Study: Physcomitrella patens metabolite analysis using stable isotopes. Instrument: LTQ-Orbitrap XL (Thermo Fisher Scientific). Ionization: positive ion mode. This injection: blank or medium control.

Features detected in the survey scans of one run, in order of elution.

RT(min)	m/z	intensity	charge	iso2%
52.58	584.452	1.8e4	-	-
52.58	614.499	1.8e4	-	-
52.58	512.431	1.8e4	-	-
52.58	476.322	1.7e4	-	-
52.58	612.483	1.7e4	-	-
52.58	640.551	1.7e4	-	-
52.58	658.489	1.7e4	-	-
52.58	578.317	1.6e4	-	-
52.58	600.447	1.6e4	-	-
52.58	460.254	1.6e4	-	-
52.58	588.447	1.6e4	-	-
52.58	458.348	1.6e4	-	-
52.58	488.286	1.6e4	-	-
52.58	670.489	1.5e4	-	-
52.58	576.338	1.5e4	-	-
52.58	490.265	1.5e4	-	-
52.58	540.338	1.5e4	-	-
52.58	532.348	1.5e4	-	-
52.58	656.510	1.5e4	-	-
52.58	468.280	1.5e4	-	-
52.58	556.421	1.5e4	-	-
52.58	430.316	1.5e4	-	-
52.58	554.442	1.5e4	-	-
52.58	700.536	1.4e4	-	-
52.58	430.244	1.4e4	-	-
52.58	446.239	1.4e4	-	-
52.58	572.416	1.4e4	-	-
52.58	560.452	1.4e4	-	-
52.58	510.291	1.4e4	-	-
52.58	486.343	1.4e4	-	-
52.62	850.251	1.1e5	1	43
52.62	490.301	2.7e4	-	-
52.62	1072.308	2.5e4	1	-
52.62	418.244	2.5e4	-	-
52.62	492.281	2.4e4	-	-
52.62	536.307	1.9e4	-	-
52.62	586.468	1.9e4	-	-
52.62	532.312	1.9e4	-	-
52.62	418.280	1.8e4	-	-
52.62	198.347	1.8e4	-	-
